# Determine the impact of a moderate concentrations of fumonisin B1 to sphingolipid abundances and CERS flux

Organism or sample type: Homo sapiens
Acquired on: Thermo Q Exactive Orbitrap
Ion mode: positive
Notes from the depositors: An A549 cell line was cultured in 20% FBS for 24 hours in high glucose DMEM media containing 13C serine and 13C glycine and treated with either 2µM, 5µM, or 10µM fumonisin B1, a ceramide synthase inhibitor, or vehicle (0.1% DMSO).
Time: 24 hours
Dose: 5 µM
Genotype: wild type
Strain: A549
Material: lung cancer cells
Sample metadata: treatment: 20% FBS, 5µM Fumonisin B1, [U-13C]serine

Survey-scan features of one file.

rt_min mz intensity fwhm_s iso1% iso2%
13.61 636.620 4.2e5 4 57 -
13.61 780.616 2.9e5 5 - -
13.61 1654.385 2.9e5 4 - -
13.61 825.654 2.7e5 7 - -
13.61 778.608 2.2e5 8 - -
13.61 635.617 1.9e5 7 - -
13.61 1245.030 1.7e5 4 - -
13.61 662.645 1.6e5 5 - -
13.62 808.623 5.6e5 6 52 -
13.62 824.697 4.3e5 6 48 -
13.62 847.717 4.0e5 8 53 -
13.62 838.777 3.1e5 20 - -
13.62 882.696 3.1e5 16 68 -
13.62 792.781 2.0e5 18 - -
13.62 654.631 1.9e5 3 - -
13.62 652.624 1.7e5 5 - -
13.62 1235.042 2.0e5 7 - -
13.62 858.761 1.8e5 25 - -
13.62 921.693 1.7e5 6 - -
13.62 881.748 1.6e5 36 - -
13.62 1028.865 1.6e5 2 75 -
13.63 606.610 1.7e6 5 31 -
13.63 897.649 5.3e5 12 56 -
13.63 646.602 4.3e5 6 40 -
13.63 838.184 2.2e5 6 - -
13.63 645.599 2.1e5 6 - -
13.63 1289.525 1.5e5 5 - -
13.64 837.774 8.3e5 24 - -
13.64 719.654 7.3e5 16 30 -
13.64 922.661 3.1e5 12 - -
13.64 925.670 1.8e5 9 - -
13.65 604.603 1.1e6 6 - -
13.65 537.525 9.3e5 6 39 -
13.65 624.620 8.4e5 5 49 -
13.65 605.606 7.3e5 6 - -
13.65 826.704 4.7e5 6 - -
13.65 846.732 1.9e5 5 - -
13.65 652.588 1.4e5 10 - -
13.66 628.552 3.1e5 7 - -
13.66 1492.349 2.9e5 5 99 -
13.66 1301.269 2.0e5 4 - -
13.66 880.677 1.6e5 4 82 -
13.66 891.821 1.4e5 16 - -
13.67 865.706 1.4e6 9 48 12
13.67 555.535 8.1e5 5 - -
13.67 622.614 7.5e5 6 57 -
13.67 880.745 5.4e5 44 - -
13.67 876.685 5.0e5 8 56 -
13.67 850.669 4.8e5 8 55 -
13.67 829.688 3.3e5 10 - -
13.68 863.698 1.2e6 9 54 -
13.68 644.595 4.2e5 6 - -
13.68 1061.644 2.2e5 11 - -
13.68 1512.426 2.1e5 5 110 -
13.68 640.318 1.4e5 73 - -
13.69 1332.322 1.7e6 5 86 44
13.69 718.650 1.3e6 19 - -
13.69 818.666 1.1e6 8 52 14
13.69 1310.340 8.4e5 4 76 39
13.69 1331.316 3.3e5 4 - -
13.69 923.665 2.1e5 14 - -
13.69 1534.408 2.0e5 6 79 56
13.69 608.655 1.8e5 4 - -
13.69 747.611 1.6e5 10 - -
13.69 393.195 1.6e5 17 - -
13.69 734.527 1.5e5 26 - -
13.69 693.629 1.0e6 5 44 -
13.69 676.649 1.0e6 6 - -
13.69 772.697 3.1e5 22 - -
13.69 618.646 1.5e5 4 - -
13.69 1303.298 1.4e5 3 - -
13.70 1326.282 3.7e5 4 - -
13.70 906.696 2.8e5 7 55 -
13.70 607.652 2.7e5 5 - -
13.70 840.648 2.1e5 9 - -
13.70 834.638 2.0e5 14 - -
13.70 613.612 1.7e5 4 - -
13.70 1043.615 1.6e5 9 89 -
13.71 1327.285 5.3e5 5 72 33
13.71 1305.303 2.8e5 4 85 -
13.71 1325.278 2.8e5 4 - -
13.71 852.838 1.6e5 8 - -
13.71 1146.346 1.6e5 3 - -
13.72 836.771 1.4e6 25 - -
13.72 802.633 1.3e6 8 - -
13.72 671.615 1.0e6 5 - -
13.72 910.787 4.1e5 17 65 -
13.72 338.342 2.8e5 62 - -
13.72 1060.641 2.6e5 12 - -
13.72 1304.299 1.8e5 3 - -
13.72 397.147 1.6e5 18 - -
13.73 670.611 1.4e6 6 - -
13.73 1274.194 3.5e5 4 99 -
13.73 614.615 3.2e5 6 - -
13.73 824.615 3.2e5 8 55 -
13.73 723.606 3.1e5 19 - -
13.73 688.592 2.3e5 5 - -
13.73 612.608 2.2e5 5 - -
13.74 960.897 5.9e5 57 73 29
13.74 846.672 3.0e5 5 - -
13.74 679.432 2.0e5 6 - -
13.75 803.637 7.3e5 8 - -
13.75 661.614 3.9e5 16 43 -
13.75 814.714 1.7e5 5 - -
13.75 1269.157 1.5e5 3 - -
13.76 341.305 1.4e6 5 20 -
13.76 879.742 8.6e5 49 - -
13.76 313.274 8.1e5 6 20 -
13.76 537.572 8.0e5 5 35 -
13.76 635.502 3.1e5 5 42 -
13.76 847.676 2.7e5 7 - -
13.76 826.621 2.3e5 7 - -
13.76 773.701 2.0e5 25 - -
13.76 1943.527 2.0e5 47 - -
13.76 597.546 1.6e5 4 - -
13.76 804.640 9.1e5 14 50 -
13.77 740.620 2.1e5 7 46 -
13.78 866.662 1.0e6 10 53 -
13.78 598.578 1.9e5 8 - -
13.78 582.555 1.6e5 6 - -
13.79 852.685 1.4e6 7 54 14
13.79 470.436 1.9e5 5 - -
13.79 604.538 1.8e5 13 - -
13.80 563.541 4.1e5 7 43 -
13.80 1367.901 1.6e5 7 - -
13.80 572.562 1.5e5 5 45 -
13.81 581.552 3.0e5 6 - -
13.81 1363.951 2.6e5 6 63 -
13.82 1516.424 3.4e5 5 149 -
13.82 810.639 2.4e5 11 - -
13.83 828.650 1.1e6 8 61 82
13.83 886.788 3.1e5 34 - -
13.83 687.629 2.7e5 9 - -
13.83 1944.527 2.6e5 44 - -
13.83 690.604 1.8e5 14 - -
13.83 850.631 2.9e5 7 54 76
13.83 669.544 1.5e5 5 52 -
13.83 847.691 1.5e5 10 - -
13.83 1368.906 1.4e5 6 64 -
13.84 1362.947 2.8e5 9 - -
13.85 822.675 1.2e6 7 52 -
13.85 974.819 1.1e6 80 - -
13.85 828.721 3.0e5 5 - -
13.85 850.703 2.4e5 5 - -
13.85 979.775 1.8e5 19 - -
13.86 826.715 2.3e5 6 58 -
13.86 848.696 2.1e5 6 55 -
13.88 975.822 7.7e5 81 - -
13.89 998.819 7.5e5 19 - -
13.89 1007.885 3.6e5 57 - -
13.89 945.734 2.9e5 18 - -
13.89 367.321 2.0e5 6 - -
13.90 885.790 2.3e5 23 - -
13.90 930.762 8.0e5 24 36 -
13.90 624.630 2.5e5 6 50 -
13.91 339.290 6.1e5 6 23 -
13.91 999.822 5.9e5 16 - -
13.91 626.637 3.7e5 5 40 -
13.91 658.642 2.8e5 6 - -
13.91 661.518 2.5e5 7 47 -
13.91 698.634 1.6e5 6 - -
13.92 892.678 1.3e6 10 54 -
13.92 522.562 3.2e5 6 47 -
13.92 656.635 2.2e5 6 64 -
13.92 674.646 1.7e5 7 - -
13.92 651.535 1.5e5 19 - -
13.93 976.825 3.3e5 41 - -
13.93 1947.525 1.6e5 42 - -
13.93 907.776 1.5e5 27 - -
13.94 841.704 6.3e5 7 - -
13.94 1006.881 4.3e5 37 - -
13.94 632.636 1.7e5 2 45 -
13.96 854.656 8.7e5 6 48 14
13.96 852.650 7.3e5 6 66 -
13.96 876.637 2.1e5 5 39 -
13.96 874.632 1.7e5 5 56 -
13.96 821.731 4.5e5 8 - -
13.96 711.629 1.4e5 7 54 -
13.97 929.758 1.2e6 23 - -
13.97 882.841 2.9e5 27 - -
13.97 1945.527 2.5e5 46 - -
13.98 1393.917 2.7e5 6 88 41
13.99 666.640 1.2e6 6 66 -
13.99 944.712 4.3e5 8 45 -
13.99 845.740 2.1e5 8 41 -
13.99 780.782 1.8e5 7 - -
14.00 688.622 1.0e6 6 63 -
14.00 878.704 6.6e5 13 74 93
14.00 652.654 4.9e5 6 55 -
14.00 838.714 4.4e5 5 61 101
14.00 919.698 2.3e5 18 - -
14.00 916.834 2.2e5 64 - -
14.00 706.603 1.8e5 5 - -
14.01 880.834 1.4e6 27 62 -
14.01 856.725 7.9e5 6 64 107
14.01 1388.962 5.1e5 7 90 44
14.01 674.632 2.5e5 6 - -
14.02 620.626 9.0e5 6 39 9
14.02 851.699 4.6e5 8 - -
14.02 878.666 3.5e5 6 57 110
14.03 618.619 8.2e5 6 60 -
14.03 861.734 2.4e5 10 49 -
14.03 1946.525 2.0e5 55 - -
14.03 853.706 5.7e5 8 43 -
14.03 636.630 5.3e5 6 48 -
14.03 638.637 5.0e5 5 44 -
14.03 660.617 4.8e5 10 - -
14.03 658.612 3.6e5 6 49 -
14.04 894.697 1.0e6 8 59 -
14.04 916.678 1.5e5 7 82 -
14.05 666.604 7.0e5 8 44 -
14.05 671.559 3.9e5 9 51 -
14.05 918.695 3.8e5 19 - -
14.05 852.703 2.4e5 8 - -
14.06 631.567 4.6e5 8 46 -
14.07 986.819 2.7e5 17 51 -
14.09 1028.294 1.8e6 10 51 19
14.09 2035.558 6.6e5 10 134 -
14.10 1026.295 6.9e5 9 180 -
14.10 637.624 3.4e5 5 35 -
14.10 664.652 3.0e5 6 47 -
14.10 1333.324 1.9e5 12 98 55
14.10 646.642 3.7e5 6 43 -
14.10 686.634 1.9e5 6 - -
14.10 662.645 1.8e5 5 60 -
14.10 716.619 1.5e5 10 - -
14.11 1028.794 1.4e6 10 69 -
14.11 2034.557 3.4e5 10 - -
14.11 644.635 2.3e5 6 62 -
14.11 1030.793 1.9e5 12 - -
14.12 942.694 3.3e5 9 63 -
14.12 846.294 3.2e5 5 74 58
14.13 1327.284 7.5e5 13 - -
14.13 1331.236 2.9e5 14 101 51
14.14 903.822 1.6e5 20 42 -
14.14 816.650 1.5e5 8 59 -
14.15 928.835 8.6e5 46 67 25
14.15 783.758 2.2e5 7 53 -
14.15 933.790 1.5e5 65 - -
14.17 1326.281 7.5e5 13 - -
14.17 778.802 2.3e5 7 56 -
14.17 858.696 5.5e5 16 60 21
14.17 786.638 5.0e5 8 53 -
14.17 1328.288 3.6e5 14 - -
14.17 903.743 1.5e5 20 - -
14.20 1414.978 5.0e5 7 86 37
14.21 689.564 3.7e5 20 - -
14.21 1419.933 2.3e5 7 85 43
14.23 1319.237 1.3e6 14 106 53
14.23 1324.193 4.9e5 15 114 66
14.23 946.728 2.8e5 12 70 22
14.23 917.837 1.7e5 59 - -
14.24 812.654 2.1e5 7 46 -
14.24 805.689 2.1e5 9 31 -
14.24 690.567 1.9e5 20 - -
14.24 842.737 4.6e5 5 50 -
14.25 828.685 3.6e5 12 54 -
14.25 840.730 3.0e5 6 52 -
14.25 824.726 1.6e5 6 63 -
14.26 864.719 3.7e5 6 58 -
14.26 804.685 3.4e5 10 - -
14.26 862.712 2.3e5 6 75 -
14.27 621.629 2.1e5 5 - -
14.29 1369.917 2.6e5 7 82 44
14.30 1364.962 4.7e5 7 - -
14.30 1591.443 3.8e5 5 109 104
14.30 1590.442 2.3e5 5 - -
14.30 1366.969 2.1e5 7 - -
14.32 1365.965 3.7e5 7 - -
14.32 1402.978 1.5e5 8 79 41
14.32 712.682 1.4e5 9 - -
14.33 884.711 7.0e5 12 55 18
14.34 854.701 2.4e5 13 54 -
14.35 1355.372 6.2e5 10 - -
14.35 897.634 1.8e5 6 56 -
14.36 1357.372 1.6e5 13 49 -
14.37 1353.374 1.7e6 10 70 -
14.37 1350.375 1.6e6 10 - -
14.37 558.559 2.0e5 5 41 -
14.37 868.746 1.7e5 24 - -
14.38 831.704 4.1e5 12 - -
14.38 1356.372 3.1e5 10 - -
14.38 980.857 2.2e5 25 - -
14.38 692.619 1.4e5 14 48 -
14.40 1441.996 3.2e5 9 - -
14.40 867.743 2.9e5 22 - -
14.40 852.683 1.5e5 12 68 -
14.41 1446.952 1.5e5 7 - -
14.42 830.701 8.8e5 10 - -
14.42 664.652 2.3e5 6 49 -
14.43 913.806 3.7e5 24 - -
14.43 1375.957 2.3e5 8 - -
14.43 1325.235 2.2e5 6 75 46
14.44 865.714 4.6e5 8 - -
14.44 1440.993 3.4e5 9 - -
14.44 616.631 8.4e5 6 41 -
14.44 936.803 8.3e5 24 - -
14.44 867.721 5.8e5 8 42 14
14.44 1439.896 1.8e5 9 84 52
14.45 1395.932 1.2e6 8 87 44
14.45 922.727 5.0e5 10 58 16
14.45 690.608 4.3e5 6 47 -
14.45 614.624 3.8e5 6 - -
14.45 1324.272 3.3e5 4 104 -
14.45 615.627 2.8e5 6 - -
14.45 1361.879 2.2e5 25 - -
14.45 769.712 2.1e5 11 - -
14.45 689.605 1.9e5 6 - -
14.45 1503.440 1.5e5 6 - -
14.45 1302.291 1.5e5 3 98 -
14.45 1376.957 1.4e5 5 - -
14.46 1373.950 8.1e5 8 85 -
14.46 866.718 2.9e5 8 - -
14.46 1524.420 1.7e5 5 94 -
14.46 608.635 1.6e5 7 - -
14.47 1417.914 4.0e5 9 85 -
14.47 688.601 1.8e5 7 - -
14.48 863.791 1.2e6 30 - -
14.48 768.708 3.5e5 10 - -
14.48 656.583 3.4e5 8 47 -
14.48 856.716 2.6e5 9 58 -
14.48 908.712 1.7e5 8 64 -
14.48 1164.703 1.7e5 13 - -
14.48 1362.379 1.7e5 35 - -
14.49 938.809 2.2e5 22 - -
14.49 707.747 1.8e5 8 - -
14.51 864.794 4.3e5 24 - -
14.51 1361.379 2.8e5 12 - -
14.51 313.274 1.7e5 7 - -
14.51 1362.879 1.4e5 33 - -
14.51 565.556 5.5e5 5 42 -
14.51 689.717 3.8e5 6 63 -
14.52 660.657 1.6e6 6 39 12
14.52 700.650 8.7e5 6 41 9
14.52 937.806 6.3e5 24 - -
14.52 605.550 5.9e5 8 42 -
14.52 583.566 5.1e5 5 38 -
14.52 706.744 3.4e5 6 - -
14.52 698.643 3.3e5 6 - -
14.52 699.649 3.2e5 10 - -
14.52 852.647 2.8e5 8 - -
14.52 800.690 2.0e5 9 58 -
14.52 934.728 1.6e5 7 60 -
14.53 678.667 1.1e6 6 41 8
14.53 830.665 1.0e6 7 61 -
14.53 659.654 5.2e5 6 - -
14.53 676.661 4.3e5 6 - -
14.53 868.678 2.7e5 11 62 -
14.53 997.627 2.2e5 5 55 -
14.54 658.650 6.5e5 6 - -
14.54 1360.880 2.1e5 18 - -
14.55 832.671 1.2e6 7 46 -
14.55 854.653 3.7e5 6 47 -
14.55 677.664 3.6e5 6 - -
14.55 689.645 2.6e5 7 56 -
14.55 853.650 1.6e5 8 - -
14.58 898.832 1.6e5 14 55 -
14.59 595.554 5.3e5 17 - -
14.59 556.535 5.0e5 15 - -
14.59 1165.706 1.7e5 14 - -
14.59 1415.389 1.6e5 4 111 -
14.60 642.604 1.0e6 6 35 9
14.60 647.559 7.1e5 6 46 11
14.60 888.747 5.4e5 18 69 23
14.60 856.680 5.0e5 7 60 107
14.60 587.586 4.5e5 5 35 -
14.61 866.813 7.5e5 17 - -
14.61 341.305 2.3e5 6 - -
14.61 897.828 2.2e5 18 - -
14.62 607.566 1.1e6 6 41 11
14.63 594.551 1.4e6 17 - -
14.63 557.539 1.8e5 16 - -
14.63 871.831 1.6e5 14 - -
14.64 895.697 4.4e5 15 - -
14.65 1399.966 8.5e5 8 - -
14.66 1421.948 1.6e6 8 82 41
14.67 1443.931 5.9e5 8 77 47
14.68 1400.969 7.9e5 8 45 15
14.68 1465.912 2.2e5 10 109 55
14.68 1354.351 1.6e5 7 79 52
14.68 1378.977 1.4e5 10 95 52
14.69 894.693 7.5e5 16 - -
14.69 875.721 2.0e5 13 - -
14.71 1024.834 7.2e5 21 - -
14.71 956.866 5.3e5 80 - -
14.71 634.652 3.8e5 6 55 -
14.72 1000.834 8.7e5 23 72 28
14.72 829.803 2.7e5 14 - -
14.72 656.634 1.8e5 22 53 -
14.74 1025.838 5.4e5 19 38 -
14.74 957.869 3.4e5 80 - -
14.74 867.744 1.7e5 9 - -
14.75 883.773 9.8e5 29 57 19
14.75 920.709 8.3e5 10 - -
14.75 1004.866 3.3e5 69 75 -
14.75 830.806 1.9e5 14 - -
14.75 1138.323 1.4e5 13 - -
14.77 636.657 1.6e5 7 42 -
14.78 921.712 4.4e5 11 - -
14.78 652.662 4.0e5 6 - -
